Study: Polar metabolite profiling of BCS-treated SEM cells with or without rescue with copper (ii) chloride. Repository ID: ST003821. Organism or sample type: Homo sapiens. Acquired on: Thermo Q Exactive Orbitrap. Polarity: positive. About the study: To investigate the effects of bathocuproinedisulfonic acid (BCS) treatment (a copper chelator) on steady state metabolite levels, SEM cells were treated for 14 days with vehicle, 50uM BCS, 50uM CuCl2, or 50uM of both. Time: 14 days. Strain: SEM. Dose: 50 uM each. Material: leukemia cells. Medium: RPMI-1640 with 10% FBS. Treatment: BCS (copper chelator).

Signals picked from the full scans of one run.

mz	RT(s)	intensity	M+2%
333.081	495	8.7e5	-
270.148	495	8.6e5	-
337.030	497	1.7e7	7
183.086	497	6.2e6	-
711.064	497	5.1e6	-
258.044	497	3.3e6	-
717.056	497	2.7e6	47
344.993	497	2.6e6	-
338.049	497	2.3e6	-
143.045	497	2.0e6	-
340.046	497	1.8e6	-
319.019	497	1.7e6	-
444.055	497	1.3e6	-
128.034	497	1.2e6	-
129.055	497	1.2e6	-
200.055	497	1.0e6	-
165.076	497	1.0e6	-
168.011	497	9.8e5	-
148.060	497	9.4e5	-
214.032	497	9.4e5	-
497.059	497	9.2e5	-
448.049	497	9.1e5	-
288.055	497	8.8e5	-
257.048	497	8.5e5	-
340.986	497	8.4e5	-
342.043	497	8.1e5	-
203.055	498	1.8e6	-
298.112	498	1.8e6	-
250.092	498	1.4e6	-
218.066	498	1.4e6	-
102.128	498	1.2e6	-
280.102	498	8.3e5	-
217.082	500	1.3e7	-
303.068	500	3.4e6	-
165.087	500	1.5e6	-
258.110	501	1.6e6	-
196.073	501	8.1e5	-
141.999	509	9.7e5	-
231.097	509	9.5e5	-
285.058	510	1.4e6	-
252.144	512	8.9e5	-
219.097	513	9.2e6	1
201.087	513	1.4e6	-
125.076	516	6.7e6	-
332.094	516	1.6e6	-
74.060	518	2.6e6	-
310.112	518	2.3e6	-
274.092	518	1.2e6	-
292.102	518	8.5e5	14
233.077	519	1.1e7	2
149.023	519	2.6e6	-
247.093	519	1.0e6	-
120.066	521	3.0e7	1
125.076	521	1.8e7	-
102.055	521	4.6e6	-
132.076	521	3.9e6	-
363.069	521	2.6e6	-
215.066	521	2.3e6	-
107.065	521	2.2e6	-
78.067	521	1.7e6	-
460.146	521	1.7e6	-
189.037	521	1.6e6	-
465.156	521	9.3e5	-
132.060	521	8.3e5	-
358.114	522	2.1e6	-
74.096	522	1.3e6	-
132.066	524	1.8e8	1
86.060	524	4.1e6	-
472.145	524	1.2e6	-
114.055	524	1.2e6	-
124.999	526	1.1e6	-
251.124	528	1.1e6	-
258.110	529	2.3e8	1
132.076	529	3.3e7	1
133.069	529	4.3e6	-
184.073	529	1.2e6	-
259.108	529	8.2e5	-
280.091	531	3.8e6	-
94.062	532	4.3e6	-
258.121	532	9.2e5	-
441.161	534	2.9e7	3
90.055	534	9.8e6	-
336.087	534	2.9e6	4
129.066	534	1.6e6	-
666.129	537	1.8e6	-
244.081	538	5.2e6	-
323.094	538	2.4e6	5
126.022	540	2.8e7	5
170.058	540	1.3e7	-
251.036	540	1.4e6	-
248.035	540	1.4e6	-
214.071	540	1.1e6	-
173.056	540	8.4e5	-
773.070	540	8.1e5	27
148.004	541	1.0e6	-
84.044	543	4.9e6	-
348.069	547	4.2e6	3
122.096	547	1.1e6	-
130.050	549	2.2e8	1
147.076	549	2.1e8	1
131.053	549	1.3e7	-
84.044	549	8.1e6	-
169.058	549	5.2e6	-
171.076	549	3.3e6	2
101.071	549	2.8e6	-
146.092	549	1.9e6	-
148.073	549	1.5e6	-
128.143	550	1.0e6	-
664.113	552	5.2e6	-
189.196	552	3.3e6	-
342.102	553	9.0e5	-
114.091	555	1.7e6	-
149.023	556	2.5e6	-
133.061	559	2.7e7	1
263.087	559	3.7e6	-
87.055	559	1.9e6	-
116.034	559	1.0e6	-
155.043	561	4.7e6	-
90.055	561	2.3e6	-
104.107	562	7.0e6	-
333.085	564	4.7e6	-
148.060	565	1.4e7	-
104.071	565	3.9e6	-
190.071	565	1.1e6	-
76.039	567	8.2e5	-
118.086	568	1.9e6	-
84.044	570	6.5e6	-
355.067	571	9.0e5	-
252.108	573	1.9e6	-
170.042	573	1.6e6	-
148.060	574	2.8e8	1
130.050	574	1.1e8	1
104.107	574	2.3e7	-
212.095	574	2.0e7	5
84.044	574	1.4e7	-
102.055	574	1.1e7	-
154.074	574	1.0e7	-
106.050	574	4.8e6	-
136.064	574	2.8e6	-
171.076	574	1.7e6	-
76.039	574	1.7e6	-
110.057	574	1.4e6	-
122.096	574	1.2e6	-
149.057	574	1.1e6	-
131.034	574	9.6e5	-
216.063	576	3.8e6	-
238.045	576	1.4e6	-
149.023	577	2.6e6	-
184.063	579	2.2e6	-
125.000	579	1.8e6	-
340.027	579	1.1e6	-
185.070	580	1.2e6	-
135.102	580	9.8e5	-
104.107	581	9.8e6	-
395.159	581	2.3e6	-
156.042	581	2.0e6	-
222.029	581	1.1e6	-
339.107	583	5.3e6	-
206.055	583	5.2e6	-
125.000	583	2.3e6	-
399.073	583	9.4e5	-
184.073	584	4.0e8	1
367.137	584	6.2e7	2
427.104	584	4.9e6	-
389.120	584	1.5e6	-
185.071	586	1.4e6	-
102.128	587	9.0e5	-
184.080	589	2.1e6	-
176.103	589	1.9e6	-
159.076	589	1.5e6	-
262.050	590	1.7e7	3
399.143	590	4.9e6	5
688.129	592	3.7e6	13
139.055	593	2.0e6	-
134.045	593	8.7e5	-
505.069	598	9.8e7	8
173.021	598	1.4e7	1
508.072	598	1.2e7	8
306.075	598	3.8e6	7
527.051	598	2.3e6	9
140.011	598	9.1e5	-
475.094	599	2.4e6	8
345.033	599	1.1e6	-
98.984	601	3.7e6	-
195.003	602	1.8e6	-
130.050	604	3.1e6	-
250.092	604	1.0e6	-
263.087	605	2.2e6	-
144.982	607	1.4e6	-
166.071	608	3.5e7	1
189.196	608	2.9e6	-
149.023	608	2.4e6	-
102.128	610	1.0e6	-
210.061	610	9.0e5	-
428.035	611	4.3e6	-
340.026	613	1.0e6	7
608.088	616	1.3e6	-
249.045	622	2.0e6	-
88.112	622	1.6e6	-
131.118	623	1.0e6	-
